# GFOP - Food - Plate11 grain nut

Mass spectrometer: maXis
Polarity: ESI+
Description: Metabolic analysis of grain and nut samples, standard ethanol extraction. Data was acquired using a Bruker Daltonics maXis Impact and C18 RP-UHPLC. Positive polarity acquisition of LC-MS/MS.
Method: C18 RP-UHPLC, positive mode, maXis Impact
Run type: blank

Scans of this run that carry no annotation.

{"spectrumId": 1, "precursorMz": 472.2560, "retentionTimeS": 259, "masses": [89.0599, 133.0848, 469.2525, 469.7461, 472.2574], "heights": [4, 8, 18, 7, 100]}

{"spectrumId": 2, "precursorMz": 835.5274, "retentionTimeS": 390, "masses": [95.0838, 107.0873, 109.1006, 121.1006, 123.1153, 149.1331, 184.0733, 239.2339, 240.2421, 261.2183, 263.2362, 313.2717, 314.2812, 335.2502, 573.4879, 574.4918, 575.5041, 576.5067, 577.5182, 578.5218, 778.5328], "heights": [3, 2, 5, 3, 2, 3, 2, 9, 3, 3, 6, 11, 3, 2, 100, 50, 95, 38, 29, 9, 2]}

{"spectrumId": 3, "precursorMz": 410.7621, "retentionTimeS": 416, "masses": [86.0956, 95.0856, 124.9972, 163.0138, 184.0724, 198.9664, 317.1789, 319.1940, 335.1869, 337.2059, 338.2083, 355.2191], "heights": [4, 4, 6, 6, 11, 4, 6, 15, 19, 100, 9, 12]}

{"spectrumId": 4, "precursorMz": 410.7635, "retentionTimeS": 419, "masses": [125.0018, 163.0145, 184.0721, 317.1786, 319.1907, 335.1871, 337.2044, 338.2079, 355.2182], "heights": [9, 12, 8, 8, 13, 21, 100, 18, 16]}

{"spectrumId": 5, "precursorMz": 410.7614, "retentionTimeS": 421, "masses": [124.9977, 163.0172, 180.9564, 184.0745, 198.9661, 216.9808, 258.0393, 317.1764, 319.1924, 335.1885, 336.1898, 337.2052, 338.2067, 339.2112, 355.2151], "heights": [14, 9, 5, 6, 6, 9, 7, 17, 18, 19, 6, 100, 21, 7, 20]}

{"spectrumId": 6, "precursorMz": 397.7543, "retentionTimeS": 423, "masses": [86.0966, 124.9972, 163.0134, 181.0262, 184.0751, 245.0997, 313.2053, 317.1798, 318.1812, 331.2195, 335.1891, 336.1898, 337.1926, 379.3134], "heights": [7, 6, 20, 6, 8, 5, 7, 73, 16, 14, 100, 18, 6, 5]}

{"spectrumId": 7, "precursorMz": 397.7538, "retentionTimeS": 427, "masses": [86.0980, 124.9996, 163.0161, 184.0759, 198.9667, 216.9756, 279.1297, 313.2030, 314.2095, 317.1792, 318.1803, 331.2151, 332.2198, 335.1886, 336.1922, 337.1920, 379.3142], "heights": [5, 15, 14, 15, 5, 7, 5, 9, 4, 68, 19, 16, 4, 100, 24, 8, 6]}

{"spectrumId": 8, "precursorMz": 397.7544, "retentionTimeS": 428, "masses": [86.0976, 125.0017, 133.9722, 163.0157, 184.0729, 313.2012, 317.1794, 318.1832, 331.2165, 332.2193, 335.1902, 336.1935, 353.2025], "heights": [9, 11, 4, 14, 14, 11, 67, 10, 25, 4, 100, 16, 6]}

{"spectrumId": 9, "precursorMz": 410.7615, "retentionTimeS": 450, "masses": [81.0690, 86.0965, 107.0824, 124.9991, 163.0155, 180.9546, 181.0240, 184.0735, 198.9668, 216.9770, 271.1417, 317.1799, 319.1973, 320.1977, 335.1886, 336.1932, 337.2056, 338.2082, 355.2145, 359.2506], "heights": [3, 11, 2, 11, 11, 2, 2, 7, 4, 3, 2, 7, 19, 4, 15, 4, 100, 22, 14, 3]}

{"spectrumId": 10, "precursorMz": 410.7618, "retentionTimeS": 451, "masses": [86.0961, 124.9992, 163.0147, 181.0298, 184.0727, 198.9680, 216.9791, 254.1526, 258.0414, 317.1787, 319.1949, 320.1986, 335.1896, 336.1963, 337.2049, 338.2079, 339.2076, 341.2005, 355.2184, 356.2209, 359.2456], "heights": [5, 11, 10, 3, 5, 4, 5, 2, 2, 8, 15, 5, 12, 6, 100, 24, 3, 3, 14, 4, 3]}

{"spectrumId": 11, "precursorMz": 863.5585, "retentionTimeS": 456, "masses": [81.0706, 121.1016, 184.0731, 263.2375, 267.2656, 283.0209, 341.3026, 502.3328, 503.3509, 599.5048, 600.5078, 601.5167, 602.5192, 603.5342, 604.4790, 604.5384, 605.5430, 606.5435, 804.5415, 859.5347, 860.5408, 861.4880], "heights": [3, 3, 4, 6, 2, 12, 4, 5, 3, 18, 18, 28, 11, 100, 5, 54, 9, 3, 3, 3, 6, 3]}

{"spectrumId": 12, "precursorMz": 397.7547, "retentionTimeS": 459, "masses": [86.0976, 124.9974, 163.0166, 181.0239, 184.0735, 245.1060, 295.1929, 313.2071, 317.1785, 318.1822, 319.1845, 331.2152, 332.2125, 333.1707, 335.1891, 336.1918, 337.2049, 353.2007], "heights": [11, 11, 20, 8, 10, 4, 4, 7, 70, 15, 3, 21, 3, 3, 100, 18, 5, 4]}

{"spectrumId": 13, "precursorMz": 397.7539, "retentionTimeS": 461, "masses": [86.0973, 125.0001, 163.0151, 180.9585, 181.0232, 184.0748, 297.1350, 313.2041, 317.1787, 318.1810, 319.1907, 331.2170, 335.1887, 336.1923, 337.2014, 353.1997], "heights": [10, 13, 19, 3, 4, 9, 3, 8, 67, 14, 3, 16, 100, 21, 3, 6]}

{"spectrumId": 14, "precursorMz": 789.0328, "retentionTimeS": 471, "masses": [124.9990, 184.0732, 185.0766, 186.0770, 500.3127, 502.3289, 785.5856, 786.5871], "heights": [2, 100, 23, 8, 2, 3, 11, 6]}

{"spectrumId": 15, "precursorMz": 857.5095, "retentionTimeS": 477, "masses": [95.0842, 133.1007, 184.0714, 262.0498, 263.2387, 283.0183, 284.0234, 335.2608, 337.2728, 502.3277, 573.4831, 575.5020, 576.5064, 577.5159, 597.4904, 598.4879, 599.5026, 600.5106, 601.5135, 603.5316, 855.4951, 857.5178], "heights": [3, 3, 3, 5, 4, 100, 5, 3, 3, 4, 4, 15, 9, 8, 8, 3, 40, 14, 13, 11, 7, 25]}

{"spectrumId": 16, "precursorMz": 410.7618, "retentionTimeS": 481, "masses": [86.0967, 98.9836, 124.9999, 163.0154, 180.9601, 181.0244, 184.0735, 198.9655, 216.9795, 222.0832, 224.1044, 317.1732, 318.1806, 319.1953, 320.1973, 335.1900, 337.2056, 338.2082, 339.2111, 341.1946, 355.2164, 356.2214], "heights": [8, 2, 7, 18, 3, 5, 9, 5, 7, 2, 3, 5, 3, 21, 4, 15, 100, 27, 4, 2, 23, 5]}

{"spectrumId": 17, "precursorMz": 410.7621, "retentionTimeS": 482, "masses": [86.0989, 87.0999, 124.9990, 163.0158, 164.0193, 166.0659, 181.0246, 184.0723, 198.9655, 216.9785, 240.0287, 317.1815, 318.1816, 319.1939, 320.2040, 335.1882, 336.1890, 337.2053, 338.2085, 339.2093, 341.2049, 355.2161], "heights": [9, 3, 9, 14, 3, 3, 3, 9, 2, 6, 4, 8, 4, 21, 4, 16, 3, 100, 20, 4, 4, 13]}

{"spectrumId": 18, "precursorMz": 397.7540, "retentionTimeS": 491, "masses": [86.0968, 125.0006, 163.0154, 181.0282, 184.0731, 216.9774, 257.1057, 313.2080, 317.1815, 318.1838, 331.2158, 335.1896, 336.1927, 337.1980, 353.2083], "heights": [9, 20, 14, 7, 13, 8, 4, 5, 65, 19, 17, 100, 17, 11, 6]}

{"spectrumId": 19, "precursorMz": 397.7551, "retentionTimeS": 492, "masses": [86.0957, 125.0000, 163.0151, 175.0167, 184.0739, 231.0804, 313.1991, 317.1782, 318.1819, 331.2166, 335.1886, 336.1945, 337.2075, 353.2042], "heights": [12, 14, 15, 10, 6, 5, 8, 73, 23, 21, 100, 17, 8, 10]}

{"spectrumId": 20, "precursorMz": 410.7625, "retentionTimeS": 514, "masses": [86.0967, 124.9985, 163.0157, 184.0733, 216.9759, 224.1025, 317.1750, 319.1872, 335.1929, 337.2062, 338.2081, 339.2161, 355.2169], "heights": [11, 8, 17, 6, 4, 6, 14, 11, 15, 100, 23, 6, 5]}

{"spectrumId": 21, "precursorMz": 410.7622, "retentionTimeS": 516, "masses": [86.0945, 125.0005, 163.0141, 216.9825, 258.0405, 317.1802, 319.1934, 335.1903, 336.1930, 337.2061, 338.2090, 339.2029, 355.2182], "heights": [5, 6, 14, 5, 5, 6, 20, 22, 6, 100, 20, 5, 10]}

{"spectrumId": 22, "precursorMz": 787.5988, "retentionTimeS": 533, "masses": [124.9991, 184.0733, 185.0765, 186.0775, 784.5808, 785.5867], "heights": [2, 100, 15, 5, 11, 4]}

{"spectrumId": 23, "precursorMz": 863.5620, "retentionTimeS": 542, "masses": [95.0857, 109.1010, 123.1163, 163.1473, 184.0726, 262.0481, 263.2384, 264.2382, 265.2528, 267.2698, 283.0145, 337.2737, 339.2919, 341.3080, 599.5085, 600.4987, 601.5187, 602.5248, 603.5339, 604.5383, 605.5420, 860.5284], "heights": [4, 5, 4, 3, 3, 8, 6, 4, 4, 3, 3, 4, 4, 5, 3, 3, 97, 44, 100, 47, 10, 3]}

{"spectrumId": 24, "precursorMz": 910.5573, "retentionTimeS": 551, "masses": [104.1076, 184.0737, 240.1010, 258.1099, 261.2199, 320.0648, 338.0763, 339.0823, 595.4750, 597.4865, 598.4871, 599.5090, 910.5593], "heights": [22, 12, 3, 6, 2, 14, 100, 12, 5, 5, 3, 3, 40]}

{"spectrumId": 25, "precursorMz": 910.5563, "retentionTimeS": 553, "masses": [104.1063, 184.0738, 240.0971, 258.1096, 261.2233, 320.0657, 338.0765, 339.0791, 595.4677, 596.4762, 597.4814, 598.4974, 599.5062, 635.4609, 910.5602], "heights": [22, 15, 3, 4, 3, 15, 100, 11, 6, 2, 6, 2, 2, 3, 31]}

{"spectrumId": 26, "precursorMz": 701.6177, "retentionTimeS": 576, "masses": [105.0703, 131.0843, 145.0973, 184.0719, 355.3016, 356.3014, 384.3263, 385.3304, 386.3394, 401.3535, 402.3528, 563.5024, 564.5042, 600.5129, 601.5109, 665.5063, 665.5981, 666.6014, 667.6078, 698.4670, 699.4733, 699.9728], "heights": [3, 5, 2, 36, 9, 3, 100, 35, 4, 55, 14, 16, 4, 4, 2, 2, 35, 18, 3, 3, 3, 3]}

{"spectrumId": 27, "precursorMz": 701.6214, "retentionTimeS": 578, "masses": [131.0833, 184.0740, 355.3014, 367.2974, 384.3260, 385.3289, 386.3325, 401.3010, 401.3548, 402.3563, 563.4990, 564.5064, 600.5105, 601.5176, 665.5942, 666.6000, 667.6093, 698.4606, 699.4787, 699.9679], "heights": [6, 64, 10, 5, 100, 26, 5, 4, 37, 15, 28, 13, 11, 10, 23, 21, 6, 6, 5, 7]}

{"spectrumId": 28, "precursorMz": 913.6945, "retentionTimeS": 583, "masses": [104.1063, 184.0744, 261.2182, 317.2083, 319.2232, 320.0685, 338.0775, 339.0815, 595.4743, 596.4797, 597.4861, 598.4911, 599.4999, 615.4955, 617.4525, 633.4455, 635.4647, 636.4686, 910.5546, 911.5663, 911.6730, 913.6884], "heights": [7, 5, 5, 5, 5, 4, 30, 4, 9, 7, 19, 5, 9, 4, 4, 4, 10, 4, 6, 5, 39, 100]}

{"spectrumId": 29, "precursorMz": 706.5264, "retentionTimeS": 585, "masses": [115.0728, 175.1354, 184.0735, 233.1690, 335.2592, 337.2700, 397.3810, 563.5077, 564.5020, 597.4908, 706.5363], "heights": [3, 4, 100, 4, 3, 3, 7, 35, 15, 9, 7]}

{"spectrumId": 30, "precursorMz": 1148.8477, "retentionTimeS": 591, "masses": [86.0962, 146.9810, 184.0729, 185.0770, 575.5065, 576.5077, 597.4840, 598.4921, 721.4783, 722.4826, 723.4987, 758.5699, 759.5734, 760.5801, 761.5838, 780.5513, 781.5568, 782.5625, 783.5626], "heights": [3, 8, 100, 6, 3, 2, 7, 3, 18, 6, 3, 48, 22, 10, 4, 66, 28, 13, 4]}

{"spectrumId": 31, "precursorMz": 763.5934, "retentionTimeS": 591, "masses": [184.0732, 185.0762, 186.0776, 760.5807, 761.5858], "heights": [100, 16, 6, 12, 5]}

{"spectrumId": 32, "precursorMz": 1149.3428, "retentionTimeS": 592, "masses": [146.9820, 184.0732, 185.0761, 575.5073, 597.4858, 598.4879, 721.4799, 722.4801, 758.5684, 759.5737, 760.5798, 761.5869, 780.5530, 781.5541, 782.5648, 783.5609], "heights": [7, 100, 6, 4, 9, 3, 14, 8, 49, 20, 8, 3, 62, 27, 10, 5]}

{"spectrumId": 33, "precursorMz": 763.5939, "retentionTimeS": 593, "masses": [184.0732, 185.0764, 186.0777, 760.5797, 761.5856], "heights": [100, 16, 6, 12, 4]}

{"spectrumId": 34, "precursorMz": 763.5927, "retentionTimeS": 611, "masses": [124.9996, 184.0731, 185.0762, 186.0776, 760.5792, 761.5853], "heights": [2, 100, 17, 6, 11, 4]}

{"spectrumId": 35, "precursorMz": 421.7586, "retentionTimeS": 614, "masses": [70.0684, 86.0975, 125.0001, 163.0161, 174.9915, 184.0754, 189.0074, 199.0311, 203.0295], "heights": [42, 46, 58, 43, 50, 100, 58, 45, 44]}

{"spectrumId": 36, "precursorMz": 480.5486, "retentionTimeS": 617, "masses": [478.5357, 480.5511], "heights": [9, 100]}

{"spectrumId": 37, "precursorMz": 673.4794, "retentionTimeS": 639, "masses": [95.0873, 137.1325, 151.1463, 155.0092, 239.2374, 261.2229, 263.2358, 264.2657, 265.2492, 282.2788, 283.2781, 313.2726, 337.2708, 393.2378, 573.4842, 575.5040, 576.5092, 577.5125, 578.5263, 634.6196, 652.6294, 653.6244], "heights": [6, 3, 5, 7, 6, 4, 14, 5, 7, 14, 4, 11, 4, 5, 13, 100, 35, 12, 4, 6, 9, 6]}

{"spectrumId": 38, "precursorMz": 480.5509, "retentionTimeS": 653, "masses": [478.5308, 480.5505], "heights": [11, 100]}

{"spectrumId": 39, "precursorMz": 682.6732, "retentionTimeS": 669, "masses": [252.2663, 264.2696, 265.2547, 282.2792, 283.2844, 300.2907, 301.2942, 318.3034, 319.2982, 382.4052, 384.3360, 386.3392, 513.2607, 646.6459, 647.6436, 664.5312, 664.5774, 664.6608, 665.6640, 666.6671, 679.4728, 682.6705], "heights": [6, 29, 14, 50, 17, 43, 6, 23, 4, 17, 7, 9, 5, 12, 9, 4, 4, 100, 44, 9, 6, 23]}

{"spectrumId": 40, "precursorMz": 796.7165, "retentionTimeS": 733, "masses": [245.2253, 262.2524, 263.2550, 280.2656, 500.4820, 501.4836, 518.4920, 778.7079, 779.7170, 780.7224, 793.4926, 794.5050], "heights": [2, 100, 14, 3, 23, 8, 2, 13, 6, 2, 5, 2]}

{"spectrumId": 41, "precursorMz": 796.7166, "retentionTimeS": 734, "masses": [119.0840, 245.2234, 262.2526, 263.2568, 264.2618, 280.2713, 500.4820, 501.4860, 778.7088, 779.7103, 793.4940], "heights": [2, 3, 100, 23, 4, 4, 22, 8, 10, 9, 4]}

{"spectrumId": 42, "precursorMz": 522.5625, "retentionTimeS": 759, "masses": [520.5207, 520.5754, 522.5613], "heights": [6, 5, 100]}

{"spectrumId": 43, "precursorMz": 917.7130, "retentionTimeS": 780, "masses": [319.2223, 320.2254, 321.2407, 597.4892, 598.4867, 635.4662, 637.4784, 638.4742, 639.4949, 915.7053, 917.7196], "heights": [9, 2, 4, 4, 3, 3, 8, 2, 6, 57, 100]}

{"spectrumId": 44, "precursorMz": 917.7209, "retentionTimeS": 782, "masses": [123.1136, 319.2261, 320.2375, 321.2396, 337.2730, 597.4798, 599.4976, 619.4684, 620.4742, 635.4570, 636.4621, 637.4779, 638.4925, 639.4911, 640.5010, 915.5120, 915.5749, 915.7047, 917.7214], "heights": [1, 7, 1, 3, 1, 2, 1, 3, 1, 2, 1, 6, 3, 6, 1, 1, 1, 50, 100]}

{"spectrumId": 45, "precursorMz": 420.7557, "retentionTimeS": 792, "masses": [86.0977, 124.9994, 130.9996, 140.9856, 155.0003, 156.9932, 157.0121, 163.0147, 166.9978, 171.0298, 174.9894, 176.9869, 184.0735, 185.0119, 189.0050, 191.0004, 198.9987, 203.0163, 225.0378, 258.0045, 332.1529, 333.1550], "heights": [33, 40, 23, 21, 17, 18, 21, 75, 19, 17, 31, 21, 100, 28, 46, 19, 20, 19, 20, 19, 44, 27]}

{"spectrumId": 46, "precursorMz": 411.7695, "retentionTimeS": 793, "masses": [86.0958, 124.9982, 136.9298, 163.0144, 180.9575, 181.0272, 184.0734, 198.9669, 216.9785, 317.1794, 318.1831, 319.1946, 335.1890, 336.1917, 337.2047, 338.2083, 339.2065, 341.2369, 342.2451, 355.2149, 359.2491, 360.2506], "heights": [9, 14, 5, 25, 5, 7, 14, 5, 6, 69, 12, 10, 100, 19, 65, 15, 6, 10, 7, 4, 20, 4]}

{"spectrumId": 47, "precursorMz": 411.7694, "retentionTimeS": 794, "masses": [86.0967, 124.9991, 154.9399, 163.0150, 180.9527, 181.0247, 184.0721, 190.9603, 198.9672, 216.9765, 317.1790, 318.1830, 319.1923, 335.1895, 336.1899, 337.2047, 338.2093, 339.2197, 341.2383, 355.2138, 357.2271, 359.2501], "heights": [16, 13, 5, 28, 5, 8, 15, 6, 4, 6, 78, 14, 13, 100, 19, 71, 13, 8, 14, 11, 4, 22]}
